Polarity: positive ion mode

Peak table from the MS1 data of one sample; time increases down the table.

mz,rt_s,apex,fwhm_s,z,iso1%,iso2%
365.886,1022,1.3e1,5,-,-,-
588.549,1022,5.1e1,6,-,-,-
619.435,1022,2.2e1,7,-,-,-
211.169,1022,1.8e1,4,-,-,-
136.026,1022,1.3e1,3,-,-,-
697.652,1023,3.8e1,5,-,-,-
684.647,1023,3.3e1,4,-,-,-
733.739,1023,1.2e1,7,-,-,-
609.603,1023,4.5e1,8,-,-,-
532.470,1023,2.4e1,4,-,-,-
740.698,1023,2.1e1,3,-,-,-
186.150,1023,2.0e1,9,-,-,-
361.336,1023,1.9e1,4,-,-,-
518.463,1023,1.7e1,2,-,-,-
304.295,1023,1.4e1,5,-,-,-
658.613,1024,4.5e1,7,-,-,-
688.662,1024,4.3e1,4,-,-,-
718.712,1024,4.1e1,6,-,-,-
702.686,1024,3.7e1,5,-,-,-
575.533,1024,3.5e1,10,-,-,-
659.625,1024,3.1e1,3,-,-,-
707.710,1024,2.2e1,5,-,-,-
699.658,1024,2.0e1,4,-,-,-
392.303,1024,1.4e1,6,-,-,-
686.654,1024,4.8e1,15,-,-,-
443.329,1024,4.6e1,3,-,-,-
534.500,1024,3.6e1,5,-,-,-
487.370,1024,3.2e1,4,-,-,-
715.702,1024,1.5e1,3,-,-,-
536.524,1025,4.9e1,4,-,-,-
524.511,1025,4.5e1,13,-,-,-
229.142,1025,4.5e1,8,-,-,-
633.614,1025,4.3e1,7,-,-,-
572.517,1025,3.2e1,7,-,-,-
511.495,1025,2.3e1,3,-,-,-
301.156,1025,1.5e1,5,-,-,-
540.547,1025,4.7e1,21,-,-,-
574.521,1025,4.6e1,5,-,-,-
642.602,1025,3.8e1,6,-,-,-
535.489,1025,3.3e1,9,-,-,-
728.691,1025,3.1e1,5,-,-,-
523.492,1025,2.6e1,6,-,-,-
542.558,1025,2.4e1,8,-,-,-
603.562,1026,4.8e1,5,-,-,-
577.545,1026,4.4e1,8,-,-,-
702.693,1026,4.3e1,7,-,-,-
537.515,1026,3.9e1,5,-,-,-
549.517,1026,3.5e1,5,-,-,-
521.489,1026,2.1e1,5,-,-,-
773.812,1026,1.6e1,5,-,-,-
666.683,1026,4.8e1,7,-,-,-
642.583,1026,4.7e1,7,-,-,-
668.622,1026,4.6e1,5,-,-,-
665.685,1026,3.6e1,5,-,-,-
556.577,1026,3.2e1,8,-,-,-
684.634,1026,3.1e1,3,-,-,-
605.898,1026,2.2e1,8,-,-,-
326.878,1026,2.2e1,10,-,-,-
494.469,1026,2.1e1,7,-,-,-
259.155,1026,1.6e1,5,-,-,-
635.618,1027,4.9e1,7,-,-,-
522.500,1027,3.9e1,15,-,-,-
520.487,1027,3.2e1,11,-,-,-
393.298,1027,2.2e1,7,-,-,-
482.470,1027,1.9e1,8,-,-,-
103.956,1027,1.9e1,20,-,-,-
544.474,1027,1.8e1,8,-,-,-
485.342,1027,1.7e1,8,-,-,-
362.927,1027,4.3e1,20,-,-,-
570.592,1027,3.9e1,8,-,-,-
656.608,1027,3.9e1,4,-,-,-
401.937,1027,3.0e1,8,-,-,-
687.653,1027,2.9e1,13,-,-,-
570.468,1027,2.8e1,5,-,-,-
508.943,1027,2.0e1,4,-,-,-
762.778,1027,1.6e1,4,-,-,-
124.088,1027,1.5e1,15,-,-,-
672.630,1028,5.0e1,16,-,-,-
859.601,1028,4.9e1,6,1,66,-
600.536,1028,4.6e1,6,-,-,-
574.530,1028,4.6e1,10,-,-,-
526.530,1028,4.2e1,18,-,-,-
537.510,1028,3.4e1,6,-,-,-
547.492,1028,2.8e1,5,-,-,-
102.092,1028,2.2e1,5,-,-,-
634.880,1028,1.6e1,7,-,-,-
301.150,1028,1.5e1,6,-,-,-
273.167,1028,5.1e1,13,-,-,-
603.552,1028,4.2e1,11,-,-,-
575.520,1028,4.1e1,7,-,-,-
561.504,1028,3.5e1,14,-,-,-
514.528,1028,2.8e1,15,-,-,-
533.476,1028,2.6e1,3,-,-,-
391.286,1028,2.3e1,7,-,-,-
414.277,1028,2.2e1,4,-,-,-
583.482,1028,2.1e1,4,-,-,-
673.893,1028,1.9e1,3,-,-,-
870.782,1028,1.3e1,4,-,-,-
524.522,1029,4.7e1,5,-,-,-
766.742,1029,2.5e1,7,-,-,-
774.787,1029,1.7e1,5,-,-,-
497.491,1029,1.2e1,4,-,-,-
584.602,1029,4.3e1,4,-,-,-
510.492,1029,3.5e1,6,-,-,-
679.699,1029,3.5e1,4,-,-,-
355.285,1029,3.0e1,5,-,-,-
542.568,1029,2.9e1,4,-,-,-
585.498,1029,2.7e1,4,-,-,-
466.444,1029,1.2e1,4,-,-,-
598.623,1030,3.2e1,10,-,-,-
215.126,1030,3.1e1,12,-,-,-
572.506,1030,3.0e1,5,-,-,-
547.500,1030,3.0e1,14,-,-,-
557.478,1030,2.3e1,5,-,-,-
715.678,1030,1.8e1,6,-,-,-
752.702,1030,1.7e1,4,-,-,-
486.497,1030,1.5e1,5,-,-,-
304.297,1030,1.5e1,4,-,-,-
522.492,1030,4.3e1,2,-,-,-
627.565,1030,3.3e1,4,-,-,-
555.561,1030,3.1e1,16,-,-,-
496.482,1030,2.6e1,8,-,-,-
511.503,1030,2.3e1,7,-,-,-
681.712,1030,2.1e1,8,-,-,-
666.821,1030,1.9e1,4,-,-,-
605.566,1031,5.1e1,10,-,-,-
706.704,1031,4.9e1,13,-,-,-
700.663,1031,4.7e1,16,-,-,-
600.547,1031,4.5e1,5,-,-,-
553.538,1031,4.4e1,10,-,-,-
589.545,1031,4.2e1,7,-,-,-
559.498,1031,2.8e1,10,-,-,-
545.477,1031,2.5e1,5,-,-,-
541.544,1031,2.2e1,6,-,-,-
217.110,1031,2.2e1,7,-,-,-
735.772,1031,2.0e1,4,-,-,-
633.611,1031,5.1e1,4,-,-,-
704.688,1031,4.7e1,10,-,-,-
601.547,1031,3.8e1,7,-,-,-
732.716,1031,3.2e1,5,-,-,-
497.476,1031,1.4e1,5,-,-,-
645.599,1032,5.1e1,15,-,-,-
551.534,1032,3.9e1,10,-,-,-
684.637,1032,3.7e1,11,-,-,-
611.620,1032,3.6e1,5,-,-,-
549.509,1032,3.3e1,4,-,-,-
587.523,1032,3.2e1,8,-,-,-
732.728,1032,3.1e1,4,-,-,-
527.543,1032,2.4e1,3,-,-,-
490.435,1032,1.0e1,3,-,-,-
647.623,1033,4.4e1,16,-,-,-
628.575,1033,4.4e1,4,-,-,-
574.520,1033,4.4e1,7,-,-,-
563.527,1033,4.4e1,20,-,-,-
615.552,1033,4.1e1,11,-,-,-
656.604,1033,3.9e1,6,-,-,-
584.619,1033,3.5e1,10,-,-,-
712.670,1033,3.4e1,7,-,-,-
675.657,1033,3.0e1,5,-,-,-
368.386,1033,2.4e1,4,-,-,-
508.937,1033,2.0e1,4,-,-,-
465.398,1033,1.6e1,4,-,-,-
585.607,1033,1.6e1,3,-,-,-
670.620,1033,5.0e1,13,1,59,-
567.561,1033,4.6e1,10,-,-,-
720.706,1033,4.5e1,7,-,-,-
583.591,1033,3.4e1,6,-,-,-
532.481,1033,3.3e1,7,-,-,-
572.519,1033,3.0e1,2,-,-,-
691.700,1033,2.8e1,4,-,-,-
860.612,1033,2.7e1,5,-,-,-
146.983,1033,2.7e1,5,-,-,-
977.778,1033,1.2e1,4,-,-,-
693.708,1034,3.3e1,5,-,-,-
542.558,1034,2.9e1,6,-,-,-
500.507,1034,2.2e1,4,-,-,-
870.762,1034,1.9e1,7,-,-,-
520.483,1034,3.5e1,3,-,-,-
326.880,1034,2.2e1,6,-,-,-
877.832,1034,1.5e1,3,-,-,-
462.851,1034,1.2e1,5,-,-,-
546.493,1035,4.4e1,15,-,-,-
531.390,1035,3.8e1,10,-,-,-
651.663,1035,3.8e1,5,-,-,-
508.480,1035,3.4e1,6,-,-,-
716.681,1035,3.3e1,10,-,-,-
573.503,1035,2.8e1,8,-,-,-
605.892,1035,2.8e1,5,-,-,-
102.091,1035,2.2e1,6,-,-,-
385.281,1035,1.7e1,6,-,-,-
629.574,1035,4.8e1,6,-,-,-
623.629,1035,4.5e1,6,-,-,-
229.138,1035,4.3e1,8,-,-,-
643.589,1035,3.8e1,17,-,-,-
541.554,1035,2.7e1,6,-,-,-
525.513,1035,2.6e1,5,-,-,-
569.468,1035,1.4e1,3,-,-,-
540.546,1036,4.7e1,4,-,-,-
627.552,1036,3.5e1,3,-,-,-
730.711,1036,2.9e1,4,-,-,-
462.843,1036,1.8e1,5,-,-,-
699.661,1036,1.6e1,6,-,-,-
774.788,1036,1.5e1,5,-,-,-
701.402,1036,1.3e1,4,-,-,-
656.614,1036,4.1e1,5,-,-,-
746.733,1036,2.3e1,7,-,-,-
521.483,1036,2.1e1,4,-,-,-
542.571,1036,1.9e1,5,-,-,-
393.296,1036,1.7e1,4,-,-,-
772.749,1036,1.4e1,7,-,-,-
512.513,1037,4.4e1,33,-,-,-
625.641,1037,4.2e1,8,-,-,-
589.542,1037,3.6e1,5,-,-,-
570.472,1037,3.5e1,5,-,-,-
182.196,1037,3.0e1,5,-,-,-
728.697,1037,3.0e1,5,-,-,-
498.498,1037,2.9e1,22,-,-,-
743.501,1037,2.6e1,6,-,-,-
681.697,1037,2.1e1,3,-,-,-
1103.724,1037,1.7e1,4,-,-,-
560.519,1037,4.8e1,8,-,-,-
637.649,1037,4.5e1,8,-,-,-
401.942,1037,3.4e1,8,-,-,-
484.484,1037,2.5e1,15,-,-,-
677.559,1037,2.4e1,5,-,-,-
736.542,1037,2.2e1,8,-,-,-
500.524,1037,1.7e1,10,-,-,-
503.429,1037,1.6e1,6,-,-,-
124.088,1037,1.5e1,15,-,-,-
603.561,1038,4.8e1,9,-,-,-
651.656,1038,4.0e1,9,-,-,-
533.471,1038,2.5e1,4,-,-,-
576.410,1038,2.1e1,4,-,-,-
259.159,1038,1.4e1,6,-,-,-
493.452,1038,1.3e1,4,-,-,-
633.600,1038,5.1e1,15,-,-,-
355.283,1038,5.0e1,11,-,-,-
642.590,1038,4.5e1,6,-,-,-
537.910,1038,2.9e1,17,-,-,-
702.865,1038,2.1e1,20,-,-,-
748.524,1038,2.0e1,5,-,-,-
639.666,1038,1.8e1,5,-,-,-
236.978,1038,1.7e1,3,-,-,-
365.883,1038,1.4e1,3,-,-,-
524.517,1039,5.1e1,5,-,-,-
700.675,1039,4.0e1,7,-,-,-
597.612,1039,3.9e1,4,-,-,-
587.521,1039,3.4e1,3,-,-,-
549.508,1039,3.2e1,5,-,-,-
525.517,1039,2.9e1,5,-,-,-
701.661,1039,2.6e1,4,-,-,-
625.535,1039,2.5e1,5,-,-,-
492.447,1039,2.4e1,4,-,-,-
605.899,1039,2.4e1,3,-,-,-
422.341,1039,4.8e1,10,-,-,-
822.545,1039,4.3e1,4,-,-,-
629.566,1039,3.7e1,5,-,-,-
611.629,1039,3.6e1,7,-,-,-
539.536,1039,3.4e1,8,-,-,-
601.541,1039,3.3e1,4,-,-,-
508.925,1039,2.2e1,4,-,-,-
702.672,1040,4.8e1,8,-,-,-
631.584,1040,4.7e1,8,-,-,-
522.498,1040,4.4e1,5,-,-,-
645.599,1040,3.9e1,5,-,-,-
696.653,1040,3.6e1,5,-,-,-
544.490,1040,1.8e1,4,-,-,-
520.486,1040,4.6e1,3,-,-,-
545.473,1040,2.2e1,4,-,-,-
665.660,1041,4.8e1,6,-,-,-
663.657,1041,4.3e1,4,-,-,-
691.673,1041,3.6e1,4,-,-,-
598.623,1041,3.2e1,4,-,-,-
584.608,1041,2.8e1,4,-,-,-
482.474,1041,2.8e1,3,-,-,-
710.667,1041,2.6e1,4,-,-,-
217.106,1041,2.4e1,10,-,-,-
514.527,1041,2.3e1,3,-,-,-
686.656,1041,4.3e1,5,-,-,-
627.563,1041,3.1e1,6,-,-,-
703.673,1041,2.6e1,8,-,-,-
720.698,1042,4.4e1,5,-,-,-
599.519,1042,4.1e1,5,-,-,-
563.528,1042,4.1e1,7,-,-,-
657.601,1042,3.7e1,20,-,-,-
508.488,1042,3.6e1,5,-,-,-
556.576,1042,3.6e1,4,-,-,-
728.705,1042,3.1e1,6,-,-,-
572.511,1042,3.1e1,11,-,-,-
570.591,1042,2.7e1,8,-,-,-
559.497,1042,2.6e1,6,-,-,-
504.460,1042,2.1e1,7,-,-,-
530.461,1042,2.0e1,4,-,-,-
102.094,1042,2.0e1,4,-,-,-
497.486,1042,1.9e1,8,-,-,-
551.532,1042,3.8e1,8,-,-,-
587.529,1042,3.2e1,3,-,-,-
494.468,1042,2.7e1,3,-,-,-
506.471,1042,2.3e1,4,-,-,-
583.480,1042,1.6e1,6,-,-,-
501.866,1042,1.4e1,5,-,-,-
786.778,1042,1.2e1,4,-,-,-
170.098,1042,9.1e0,4,-,-,-
526.531,1043,4.8e1,13,-,-,-
641.572,1043,3.2e1,8,-,-,-
667.712,1043,2.2e1,3,-,-,-
659.625,1043,3.6e1,6,-,-,-
673.891,1043,3.0e1,4,-,-,-
523.488,1043,2.7e1,4,-,-,-
236.982,1043,1.9e1,5,-,-,-
509.488,1043,1.6e1,3,-,-,-
598.824,1043,1.2e1,7,-,-,-
581.580,1044,5.0e1,13,-,-,-
579.561,1044,4.9e1,7,-,-,-
273.170,1044,4.9e1,8,-,-,-
633.609,1044,4.1e1,5,-,-,-
215.125,1044,3.9e1,5,-,-,-
455.311,1044,3.5e1,3,1,37,-
625.641,1044,3.5e1,5,-,-,-
634.872,1044,2.8e1,9,-,-,-
365.889,1044,1.6e1,7,-,-,-
628.574,1044,4.9e1,5,-,-,-
661.643,1044,4.4e1,11,-,-,-
718.710,1044,3.7e1,5,1,72,-
712.679,1044,2.7e1,4,-,-,-
668.703,1044,2.4e1,5,-,-,-
693.674,1045,4.2e1,4,-,-,-
589.545,1045,4.2e1,5,-,-,-
686.211,1045,4.0e1,4,-,-,-
700.212,1045,3.2e1,3,-,-,-
690.161,1045,2.1e1,8,-,-,-
514.537,1045,2.1e1,5,-,-,-
685.200,1045,4.4e1,6,-,-,-
629.572,1045,3.7e1,6,-,-,-
532.481,1045,3.0e1,18,-,-,-
584.599,1045,2.8e1,4,-,-,-
542.561,1045,2.8e1,10,-,-,-
433.324,1045,2.3e1,4,-,-,-
702.865,1045,2.3e1,7,-,-,-
691.153,1045,2.2e1,3,-,-,-
712.237,1045,2.1e1,9,-,-,-
508.930,1045,1.7e1,4,-,-,-
259.153,1045,1.5e1,4,-,-,-
566.887,1046,3.4e1,20,-,-,-
545.480,1046,3.1e1,6,-,-,-
496.491,1046,2.7e1,5,-,-,-
494.459,1046,2.5e1,6,-,-,-
666.813,1046,2.2e1,7,-,-,-
712.225,1046,2.2e1,6,-,-,-
703.552,1046,2.0e1,6,-,-,-
519.466,1046,1.6e1,7,-,-,-
689.661,1046,4.2e1,5,-,-,-
561.513,1046,3.5e1,9,-,-,-
673.638,1046,3.4e1,8,-,-,-
601.550,1046,3.3e1,3,-,-,-
525.518,1046,3.0e1,10,-,-,-
530.839,1046,2.9e1,9,-,-,-
802.776,1046,2.7e1,3,-,-,-
521.488,1046,2.3e1,9,-,-,-
762.765,1046,2.2e1,6,-,-,-
527.540,1046,2.0e1,14,-,-,-
500.515,1046,1.8e1,7,-,-,-
977.764,1046,1.8e1,4,-,-,-
530.471,1046,1.5e1,10,-,-,-
694.507,1046,1.2e1,5,-,-,-
612.632,1047,4.5e1,8,-,-,-
611.625,1047,4.5e1,9,-,-,-
656.614,1047,4.2e1,5,-,-,-
419.321,1047,3.8e1,4,-,-,-
699.216,1047,3.6e1,9,-,-,-
520.486,1047,3.1e1,7,-,-,-
671.619,1047,2.9e1,11,-,-,-
182.194,1047,2.6e1,5,-,-,-
705.838,1047,2.1e1,9,-,-,-
124.091,1047,1.7e1,5,-,-,-
647.634,1047,4.5e1,4,-,-,-
569.581,1047,3.0e1,9,-,-,-
544.475,1047,2.6e1,6,-,-,-
528.548,1047,2.3e1,5,-,-,-
812.803,1047,2.3e1,5,-,-,-
701.224,1047,1.5e1,4,-,-,-
103.955,1047,1.4e1,6,-,-,-
623.629,1048,4.9e1,2,-,-,-
574.531,1048,4.8e1,21,-,-,-
510.499,1048,3.8e1,9,-,-,-
229.143,1048,3.7e1,24,-,-,-
487.368,1048,3.1e1,8,-,-,-
585.506,1048,2.5e1,4,-,-,-
581.574,1048,4.6e1,4,-,-,-
665.684,1048,3.1e1,8,-,-,-
772.755,1048,1.4e1,5,-,-,-
615.557,1049,4.2e1,9,-,-,-
558.495,1049,3.3e1,14,-,-,-
653.683,1049,2.3e1,2,-,-,-
700.220,1049,1.9e1,4,-,-,-
735.756,1049,1.7e1,6,-,-,-
559.376,1049,1.6e1,5,-,-,-
469.924,1049,4.8e1,13,-,-,-
273.166,1049,4.4e1,3,-,-,-
556.576,1049,3.9e1,11,-,-,-
